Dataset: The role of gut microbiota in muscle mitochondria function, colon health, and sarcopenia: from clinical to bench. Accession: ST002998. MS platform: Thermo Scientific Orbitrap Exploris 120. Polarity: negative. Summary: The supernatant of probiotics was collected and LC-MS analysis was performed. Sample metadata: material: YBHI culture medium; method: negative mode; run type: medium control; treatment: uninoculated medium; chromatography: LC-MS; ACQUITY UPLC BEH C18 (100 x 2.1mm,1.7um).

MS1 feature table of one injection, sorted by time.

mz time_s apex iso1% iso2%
221.1 45 1.1e6 - -
109.0 45 2.5e5 - -
353.1 45 1.5e5 - -
272.1 46 2.1e6 11 -
202.1 46 1.1e6 - -
75.0 46 1.0e6 - -
177.0 46 5.9e5 - -
294.1 46 4.5e5 - -
324.1 46 1.8e5 - -
103.0 46 1.6e5 - -
358.2 46 1.4e5 - -
227.1 46 2.9e6 - -
182.1 46 2.5e6 - -
283.1 46 2.4e6 15 -
172.1 46 1.3e6 - -
276.0 46 8.9e5 15 -
258.1 46 6.9e5 - -
288.1 46 2.9e5 - -
178.1 46 2.2e5 - -
106.0 46 2.0e5 - -
406.2 46 1.4e5 - -
315.1 47 1.0e6 - -
326.1 47 9.0e5 - -
171.1 47 7.1e5 - -
346.1 47 3.6e5 - -
127.1 48 2.5e6 - -
354.2 48 2.2e6 - -
271.2 48 2.2e6 - -
233.1 48 1.9e6 - -
225.1 48 1.1e6 - -
329.2 48 1.1e6 - -
390.2 48 9.9e5 21 -
289.2 48 8.7e5 - -
192.0 48 8.4e5 - -
374.2 48 7.2e5 - -
266.1 48 4.0e5 - -
119.0 48 1.3e6 - -
269.1 48 9.2e5 - -
270.1 48 3.8e5 - -
365.1 48 3.3e5 - -
280.1 48 3.3e5 - -
378.1 48 1.5e5 - -
396.2 48 1.5e5 - -
331.1 49 2.2e6 36 -
191.0 49 1.2e6 - -
256.1 49 9.0e5 - -
321.1 49 7.2e5 - -
105.0 49 1.7e5 - -
133.1 50 2.5e6 - -
317.1 50 2.2e6 22 -
305.1 50 1.5e6 - -
327.2 50 3.0e5 - -
408.2 50 2.2e5 - -
157.1 50 1.6e6 - -
311.1 50 7.3e5 - -
86.0 50 6.1e5 - -
397.1 50 4.4e5 - -
505.2 50 3.2e5 - -
299.1 51 2.9e6 - -
363.2 51 1.6e6 - -
191.0 51 1.6e6 - -
229.1 51 1.1e6 - -
335.1 51 1.1e6 - -
265.1 51 9.4e5 - -
393.1 51 4.1e5 - -
351.1 51 2.6e5 - -
447.2 51 1.6e5 - -
277.0 52 2.1e5 - -
395.1 53 1.5e6 - -
153.1 53 1.2e6 - -
341.1 53 1.1e6 - -
190.0 53 8.2e5 - -
384.1 53 7.7e5 - -
84.0 53 5.4e5 - -
459.2 53 4.9e5 - -
315.1 53 4.8e5 - -
340.2 53 4.0e5 - -
253.1 53 3.4e5 - -
291.1 53 3.2e5 - -
231.2 53 2.9e5 - -
310.1 54 8.2e5 - -
196.1 54 4.2e5 - -
180.0 54 8.5e5 - -
115.0 54 2.4e5 - -
314.1 54 2.4e5 - -
120.0 54 2.2e5 - -
221.1 55 7.8e5 - -
361.8 55 6.1e5 - -
319.1 55 2.8e5 - -
226.1 55 9.5e5 - -
368.1 55 5.2e5 - -
315.1 55 4.6e5 - -
473.2 55 2.5e5 - -
219.1 56 1.6e6 - -
430.1 56 3.8e5 - -
499.2 56 3.7e5 - -
290.1 57 1.4e6 - -
285.1 57 6.7e5 - -
306.1 57 6.0e5 - -
208.1 57 2.6e5 - -
171.0 58 2.5e6 - -
307.1 58 2.1e6 - -
173.0 58 6.1e5 - -
221.1 58 5.6e5 - -
205.0 59 1.8e6 - -
213.0 59 1.8e6 - -
419.1 59 1.6e6 - -
300.0 59 8.6e5 - -
383.1 59 7.3e5 - -
393.1 59 2.4e5 - -
97.0 59 1.4e6 - -
84.0 59 7.7e5 - -
80.0 59 6.9e5 - -
511.1 60 1.2e6 - -
105.0 60 9.2e5 - -
447.2 60 4.0e5 - -
345.1 61 1.4e6 - -
245.1 61 1.2e6 - -
230.1 61 8.4e5 - -
204.1 61 8.1e5 - -
533.1 61 7.1e5 - -
224.1 61 6.3e5 - -
293.1 61 4.9e5 - -
206.1 61 3.9e5 - -
453.1 61 3.2e5 - -
408.2 61 2.6e5 - -
347.1 61 2.5e5 - -
218.1 61 2.8e6 - -
190.1 61 2.3e6 - -
215.1 61 1.5e6 - -
255.2 61 1.2e6 - -
478.1 61 1.1e6 - -
264.1 61 1.0e6 - -
451.1 61 6.6e5 - -
315.2 61 5.6e5 - -
355.1 61 4.7e5 - -
253.0 61 4.7e5 - -
196.1 61 4.5e5 - -
156.0 61 3.9e5 - -
195.0 61 3.7e5 - -
125.0 61 3.0e5 - -
545.3 61 2.5e5 - -
285.1 63 1.3e6 - -
140.0 63 6.4e5 - -
294.1 63 6.0e5 - -
187.0 63 5.5e5 - -
359.1 63 4.7e5 - -
319.1 63 3.8e5 - -
137.0 63 1.8e5 - -
158.0 63 2.9e6 - -
371.1 63 2.8e6 23 -
283.1 63 2.6e6 16 -
202.1 63 1.6e6 - -
114.1 63 1.5e6 - -
260.1 63 1.3e6 - -
335.2 63 6.1e5 - -
475.1 63 3.4e5 - -
363.2 63 2.9e5 - -
450.3 63 2.3e5 - -
309.2 63 2.0e5 - -
367.2 63 1.7e5 - -
86.0 64 1.2e6 - -
586.1 64 3.6e5 - -
108.0 64 2.1e5 - -
346.1 64 1.8e5 - -
404.1 65 2.0e6 19 -
376.2 65 7.2e5 - -
458.1 65 2.6e5 - -
137.9 65 2.5e5 - -
391.2 65 2.2e5 - -
382.2 65 1.8e6 - -
454.1 65 1.2e6 26 -
93.0 65 6.3e5 - -
561.3 65 3.3e5 - -
330.2 65 3.3e5 - -
112.0 65 3.0e5 - -
207.1 66 8.1e5 - -
139.0 66 6.8e5 - -
296.1 66 5.1e5 - -
298.1 66 4.8e5 - -
230.1 66 4.0e5 - -
473.0 66 2.2e5 - -
363.0 67 2.8e6 - -
381.1 67 2.3e6 - -
373.1 67 9.8e5 36 -
183.0 67 7.7e5 - -
149.0 67 6.9e5 - -
227.1 67 5.0e5 - -
296.0 67 4.6e5 - -
164.1 67 3.6e5 - -
365.0 67 3.0e5 - -
256.2 67 2.7e5 - -
556.0 67 2.3e5 - -
406.1 67 1.5e5 - -
145.1 67 2.0e6 - -
157.1 67 1.2e6 - -
152.0 67 4.7e5 - -
247.0 67 2.5e5 - -
466.3 67 1.6e5 - -
220.1 68 2.0e6 - -
131.0 68 1.1e6 - -
167.0 68 8.7e5 - -
298.1 68 7.4e5 - -
269.2 68 6.1e5 - -
116.1 68 5.8e5 - -
383.2 68 4.5e5 - -
272.1 68 4.2e5 - -
340.2 68 3.6e5 - -
370.2 68 3.5e5 - -
154.1 68 3.4e5 - -
121.0 68 3.2e5 - -
246.1 68 2.6e5 - -
120.0 68 2.3e5 - -
522.2 68 1.9e5 - -
345.2 68 1.6e5 - -
161.0 69 2.7e6 - -
301.1 69 1.9e6 15 -
127.0 69 1.3e6 - -
194.0 69 1.3e6 - -
128.0 69 1.2e6 - -
193.0 69 6.5e5 - -
178.1 69 5.3e5 - -
320.0 69 5.2e5 - -
73.0 69 4.1e5 - -
192.0 69 4.0e5 - -
159.0 69 2.2e5 - -
327.2 69 1.8e5 - -
71.0 69 5.1e5 - -
484.1 70 1.2e6 24 -
401.1 70 8.4e5 19 -
98.0 70 3.2e5 - -
286.2 70 1.6e5 - -
376.2 71 1.7e6 22 -
270.1 71 1.1e6 - -
375.1 71 8.9e5 - -
101.0 71 4.5e5 - -
204.1 71 4.0e5 - -
353.0 71 1.8e6 12 -
313.1 71 1.6e6 - -
329.2 71 1.1e6 30 -
348.0 71 8.1e5 - -
278.1 71 5.1e5 - -
344.1 71 4.5e5 - -
174.0 71 4.4e5 - -
349.1 71 4.3e5 - -
135.9 71 4.0e5 - -
259.1 71 3.1e5 - -
142.1 71 2.9e5 - -
473.2 71 2.7e5 - -
419.3 71 2.4e5 - -
400.2 71 1.5e5 - -
267.1 72 2.1e6 8 -
176.0 72 8.1e5 - -
242.1 72 4.6e5 - -
384.1 72 3.9e5 - -
71.0 72 3.7e5 - -
378.9 72 3.6e5 - -
83.0 72 3.5e5 - -
448.2 72 2.7e5 - -
224.1 73 1.7e6 13 18
130.1 73 1.4e6 - -
252.0 73 1.1e6 - -
141.0 73 8.3e5 - -
556.2 73 4.9e5 - -
75.0 73 4.6e5 - -
445.2 73 4.0e5 - -
124.0 73 3.8e5 - -
364.0 73 3.4e5 - -
241.1 73 3.3e5 - -
132.0 73 3.1e5 - -
305.2 73 2.8e5 - -
155.0 73 2.7e5 - -
370.2 73 2.4e5 - -
106.0 73 1.5e5 - -
184.1 73 2.8e6 - -
376.2 73 2.1e6 24 -
356.3 73 1.8e6 19 -
374.2 73 8.5e5 22 -
253.1 73 5.3e5 16 -
406.1 73 5.2e5 21 -
291.1 73 4.8e5 - -
115.0 73 4.3e5 - -
179.1 73 3.9e5 - -
432.1 73 3.8e5 - -
451.3 73 3.6e5 - -
261.1 73 2.2e5 - -
359.1 73 2.0e5 - -
302.1 73 1.8e5 - -
438.1 74 3.1e5 - -
228.0 75 8.0e5 - -
222.1 75 4.2e5 - -
143.0 75 2.5e5 - -
163.1 75 1.9e5 - -
421.2 75 5.5e5 - -
447.1 75 4.4e5 - -
297.0 75 3.7e5 - -
351.1 75 2.1e5 - -
364.1 75 2.1e5 - -
423.2 75 1.8e5 - -
414.1 76 1.9e6 18 -
331.1 76 1.1e6 - -
273.1 76 3.4e5 - -
409.1 76 2.0e5 - -
413.2 76 1.6e5 - -
434.2 77 2.5e5 - -
325.1 77 1.9e5 - -
144.0 77 1.5e5 - -
378.1 77 1.2e6 - -
520.2 77 1.5e5 - -
391.1 78 7.9e5 - -
487.1 78 6.4e5 - -
405.1 78 5.2e5 - -
482.1 78 4.2e5 - -
620.3 78 3.8e5 - -
110.0 78 3.4e5 - -
430.0 78 3.1e5 - -
96.9 78 3.0e5 - -
288.0 78 3.0e5 - -
258.1 78 2.8e5 - -
287.1 79 8.4e5 - -
480.2 79 3.0e5 - -
495.1 79 2.7e5 - -
521.2 79 2.5e5 - -
182.1 79 1.9e5 - -
153.0 79 1.8e5 - -
339.1 79 2.2e5 - -
306.1 80 1.5e6 - -
70.3 80 1.5e5 - -
181.1 81 2.2e5 - -
184.1 83 7.8e5 - -
422.2 83 3.4e5 - -
220.0 83 1.2e6 - -
333.1 83 7.8e5 - -
411.1 83 5.7e5 - -
222.0 83 4.1e5 - -
251.1 83 2.8e5 - -
329.1 84 2.6e6 13 -
94.9 84 2.5e6 - -
108.9 84 7.1e5 - -
321.1 84 3.5e5 - -
377.2 84 2.7e5 - -
341.1 84 2.2e5 - -
348.2 84 1.5e5 - -
392.2 85 1.3e6 18 30
148.0 85 1.2e6 - -
258.0 85 1.0e6 - -
365.2 85 9.9e5 - -
412.2 85 9.4e5 - -
410.2 85 8.3e5 - -
226.0 85 4.8e5 - -
439.2 85 4.4e5 - -
330.1 85 4.2e5 - -
269.1 85 4.0e5 - -
285.2 85 3.5e5 - -
150.9 85 3.4e5 - -
152.9 85 3.4e5 - -
389.1 85 2.5e5 - -
471.3 85 2.1e5 - -
375.2 85 1.6e5 - -
358.1 85 2.4e6 19 -
437.2 85 1.5e6 - -
287.1 85 1.2e6 - -
342.2 85 1.1e6 - -
360.1 85 9.4e5 - -
199.0 85 8.9e5 - -
250.9 85 7.2e5 - -
110.9 85 4.6e5 - -
252.9 85 4.4e5 - -
216.1 85 3.4e5 - -
248.1 85 2.4e5 - -
228.0 85 2.1e5 - -
545.3 86 5.2e5 - -
150.0 86 4.2e5 - -
195.0 87 5.6e5 - -
293.1 87 4.7e5 - -
402.1 87 5.9e5 - -
485.3 87 4.7e5 - -
380.2 87 3.7e5 - -
377.2 87 3.0e5 - -
193.0 88 1.1e6 - -
253.1 88 2.9e5 - -
544.3 89 1.6e6 - -
235.1 89 1.1e6 - -
162.0 89 7.9e5 - -
96.9 89 4.8e5 - -
76.0 89 3.2e5 - -
357.3 89 2.8e5 - -
234.1 89 1.3e6 - -
414.1 89 4.8e5 - -
99.0 89 4.4e5 - -
198.1 89 4.4e5 - -
270.1 89 3.9e5 - -
301.7 89 3.3e5 - -
541.2 90 1.7e6 - -
75.5 90 1.2e6 - -
266.1 90 1.1e6 - -
231.0 90 6.5e5 - -
290.1 90 5.0e5 - -
212.1 90 4.2e5 - -
150.9 90 3.7e5 - -
